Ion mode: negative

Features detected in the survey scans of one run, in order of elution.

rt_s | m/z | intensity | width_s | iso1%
154 | 122.028 | 5.3e1 | 3 | -
154 | 727.199 | 1.4e1 | 4 | -
154 | 101.940 | 1.0e1 | 3 | -
155 | 462.042 | 2.4e1 | 4 | -
155 | 480.048 | 7.4e1 | 3 | 51
155 | 115.924 | 8.0e0 | 15 | -
156 | 434.015 | 3.4e1 | 2 | -
157 | 134.990 | 1.6e1 | 4 | -
159 | 156.070 | 2.6e1 | 4 | -
159 | 103.925 | 1.4e1 | 5 | -
159 | 341.097 | 6.3e1 | 3 | -
159 | 114.059 | 2.9e1 | 5 | -
159 | 167.038 | 2.9e1 | 3 | -
159 | 162.987 | 7.1e0 | 3 | -
160 | 161.051 | 9.1e0 | 7 | -
161 | 322.098 | 7.8e1 | 3 | -
161 | 307.017 | 1.7e1 | 4 | -
161 | 611.139 | 1.0e1 | 4 | -
161 | 566.075 | 8.1e0 | 3 | -
162 | 183.017 | 1.9e1 | 7 | -
162 | 174.880 | 7.1e0 | 4 | -
162 | 833.291 | 3.6e1 | 5 | -
162 | 421.134 | 3.5e1 | 4 | -
163 | 406.042 | 2.9e1 | 6 | -
163 | 103.919 | 8.9e0 | 6 | -
163 | 152.906 | 9.1e0 | 5 | -
163 | 134.992 | 7.1e0 | 5 | -
164 | 146.946 | 1.3e1 | 3 | -
164 | 206.977 | 1.2e1 | 7 | -
164 | 162.985 | 1.0e1 | 2 | -
166 | 160.042 | 2.0e1 | 2 | -
166 | 508.088 | 1.1e1 | 2 | -
167 | 722.212 | 9.1e0 | 2 | -
167 | 173.873 | 7.1e0 | 5 | -
168 | 146.940 | 1.0e1 | 8 | -
169 | 515.176 | 1.8e1 | 4 | -
170 | 183.015 | 1.9e1 | 5 | -
170 | 503.927 | 1.9e1 | 3 | -
170 | 383.953 | 3.5e1 | 4 | -
170 | 451.054 | 3.0e1 | 4 | -
172 | 452.044 | 2.0e1 | 4 | -
173 | 414.091 | 7.0e1 | 3 | -
173 | 353.102 | 6.9e1 | 3 | -
173 | 477.015 | 1.5e1 | 5 | -
173 | 549.024 | 2.3e1 | 3 | -
174 | 162.895 | 1.0e1 | 4 | -
174 | 173.875 | 9.1e0 | 3 | -
174 | 156.896 | 7.1e0 | 3 | -
175 | 137.012 | 5.3e1 | 56 | -
175 | 146.944 | 1.0e1 | 4 | -
175 | 600.065 | 3.7e1 | 3 | -
176 | 112.984 | 6.5e0 | 8 | -
177 | 463.054 | 2.9e1 | 3 | -
177 | 162.986 | 1.3e1 | 6 | -
178 | 156.900 | 6.1e0 | 7 | -
178 | 134.987 | 1.1e1 | 6 | -
179 | 146.944 | 1.1e1 | 7 | -
179 | 160.899 | 7.1e0 | 2 | -
180 | 145.935 | 9.1e0 | 6 | -
181 | 1153.405 | 3.3e1 | 4 | 49
182 | 517.150 | 2.3e1 | 4 | -
182 | 178.980 | 9.1e0 | 11 | -
183 | 406.162 | 7.4e0 | 3 | -
184 | 183.017 | 2.1e1 | 15 | -
185 | 103.923 | 1.8e1 | 5 | -
186 | 134.990 | 1.2e1 | 5 | -
186 | 408.050 | 4.8e1 | 5 | -
187 | 423.351 | 4.9e1 | 5 | -
187 | 516.975 | 3.6e1 | 4 | -
187 | 546.927 | 2.1e1 | 3 | -
188 | 892.019 | 7.8e1 | 3 | 35
188 | 857.095 | 5.1e1 | 3 | -
188 | 910.009 | 4.3e1 | 3 | -
188 | 241.007 | 3.5e1 | 4 | -
188 | 152.899 | 3.3e1 | 4 | -
188 | 179.887 | 2.8e1 | 2 | -
188 | 257.998 | 2.2e1 | 3 | -
188 | 996.975 | 1.3e1 | 3 | -
188 | 886.156 | 7.4e1 | 4 | -
188 | 991.983 | 7.2e1 | 2 | -
188 | 274.996 | 7.2e1 | 4 | -
188 | 372.047 | 6.5e1 | 3 | -
188 | 290.994 | 6.4e1 | 4 | -
188 | 472.969 | 5.8e1 | 5 | -
188 | 423.358 | 5.3e1 | 4 | -
188 | 490.016 | 4.8e1 | 4 | -
188 | 993.981 | 4.5e1 | 3 | -
188 | 545.940 | 2.0e1 | 3 | -
188 | 859.109 | 1.8e1 | 3 | -
188 | 464.005 | 9.7e0 | 3 | -
189 | 520.970 | 6.7e1 | 5 | -
189 | 462.026 | 3.8e1 | 6 | -
189 | 731.965 | 3.4e1 | 3 | -
189 | 475.974 | 3.0e1 | 4 | -
189 | 929.989 | 1.3e1 | 3 | -
189 | 115.923 | 9.9e0 | 5 | -
189 | 509.107 | 3.2e1 | 2 | -
189 | 426.040 | 3.1e1 | 3 | -
189 | 279.985 | 2.0e1 | 4 | -
189 | 210.907 | 1.7e1 | 4 | -
190 | 412.028 | 6.1e1 | 2 | -
190 | 101.027 | 1.4e1 | 4 | -
191 | 183.022 | 1.2e1 | 6 | -
191 | 102.948 | 1.7e1 | 4 | -
192 | 442.039 | 6.1e0 | 6 | -
193 | 152.013 | 5.4e1 | 4 | -
193 | 660.017 | 2.9e1 | 3 | -
193 | 383.987 | 2.0e1 | 3 | -
193 | 371.102 | 7.8e1 | 3 | -
193 | 153.021 | 6.5e1 | 3 | -
193 | 386.993 | 1.4e1 | 3 | -
193 | 485.154 | 9.1e0 | 2 | -
194 | 203.084 | 5.4e1 | 2 | -
195 | 137.017 | 7.6e1 | 5 | -
195 | 134.990 | 1.2e1 | 4 | -
196 | 209.054 | 1.1e1 | 5 | -
196 | 103.924 | 1.2e1 | 7 | -
197 | 137.012 | 4.7e1 | 9 | -
197 | 267.089 | 3.9e1 | 2 | -
197 | 102.952 | 1.9e1 | 11 | -
198 | 388.077 | 4.1e1 | 3 | -
198 | 372.047 | 7.1e0 | 4 | -
198 | 1092.279 | 1.5e1 | 4 | -
198 | 713.236 | 1.3e1 | 4 | -
199 | 183.016 | 1.4e1 | 5 | -
199 | 178.981 | 1.0e1 | 5 | -
199 | 173.878 | 8.9e0 | 4 | -
199 | 766.138 | 1.8e1 | 3 | -
199 | 162.985 | 8.1e0 | 4 | -
200 | 437.052 | 2.4e1 | 5 | -
201 | 784.153 | 5.2e1 | 8 | 47
201 | 1793.652 | 2.1e1 | 3 | -
202 | 165.059 | 5.8e1 | 2 | -
202 | 209.052 | 3.0e1 | 3 | -
203 | 565.051 | 1.3e1 | 3 | -
203 | 1040.144 | 5.8e1 | 3 | -
204 | 986.225 | 7.5e1 | 2 | -
204 | 1486.225 | 5.9e1 | 2 | -
204 | 642.989 | 5.7e1 | 3 | -
204 | 371.106 | 3.5e1 | 4 | -
204 | 422.050 | 2.0e1 | 3 | -
204 | 996.089 | 7.6e1 | 3 | -
204 | 978.131 | 5.5e1 | 4 | -
204 | 461.038 | 5.2e1 | 4 | -
204 | 226.886 | 2.4e1 | 5 | -
204 | 641.074 | 2.2e1 | 4 | -
205 | 821.178 | 6.6e1 | 3 | -
205 | 545.023 | 6.1e1 | 5 | -
205 | 935.079 | 4.9e1 | 3 | -
205 | 928.108 | 4.4e1 | 4 | -
205 | 345.916 | 3.5e1 | 4 | -
205 | 511.038 | 2.5e1 | 3 | -
205 | 599.925 | 1.4e1 | 3 | -
206 | 248.852 | 7.5e1 | 4 | -
206 | 445.045 | 7.4e1 | 3 | -
206 | 448.833 | 6.5e1 | 3 | -
206 | 597.944 | 6.2e1 | 3 | -
206 | 547.974 | 5.5e1 | 4 | -
206 | 721.013 | 4.8e1 | 3 | -
206 | 194.932 | 2.8e1 | 4 | -
206 | 316.995 | 2.1e1 | 3 | -
206 | 183.018 | 1.3e1 | 5 | -
206 | 546.986 | 7.2e1 | 3 | -
206 | 448.277 | 6.1e1 | 3 | -
206 | 517.018 | 5.1e1 | 4 | -
206 | 152.900 | 2.9e1 | 7 | -
206 | 888.088 | 2.1e1 | 3 | -
206 | 115.921 | 1.8e1 | 5 | -
207 | 537.204 | 5.7e1 | 3 | -
207 | 499.972 | 5.4e1 | 5 | -
207 | 535.993 | 4.7e1 | 3 | -
207 | 208.041 | 5.6e1 | 3 | -
207 | 447.270 | 2.7e1 | 4 | -
208 | 422.054 | 2.0e1 | 5 | -
208 | 454.058 | 1.4e1 | 4 | -
208 | 547.166 | 1.8e1 | 4 | -
210 | 183.020 | 1.9e1 | 8 | -
211 | 146.942 | 1.4e1 | 7 | -
212 | 429.152 | 2.5e1 | 4 | -
212 | 102.950 | 2.0e1 | 4 | -
212 | 138.060 | 1.5e1 | 3 | -
212 | 193.052 | 8.1e0 | 4 | -
212 | 1216.911 | 1.5e1 | 5 | 80
213 | 389.075 | 4.2e1 | 3 | -
213 | 784.150 | 2.8e1 | 3 | -
213 | 857.314 | 9.1e0 | 3 | -
213 | 134.988 | 9.1e0 | 6 | -
213 | 161.049 | 7.1e0 | 5 | -
213 | 485.047 | 6.1e0 | 6 | -
213 | 530.049 | 2.0e1 | 3 | -
213 | 265.081 | 9.1e0 | 2 | -
214 | 455.106 | 6.2e1 | 7 | -
214 | 162.989 | 1.0e1 | 5 | -
214 | 422.040 | 1.0e1 | 4 | -
214 | 456.096 | 9.4e0 | 5 | -
214 | 233.128 | 7.1e0 | 5 | -
215 | 323.140 | 5.9e1 | 3 | -
215 | 178.980 | 1.3e1 | 3 | -
215 | 450.041 | 1.2e1 | 5 | -
215 | 1216.392 | 1.6e1 | 8 | -
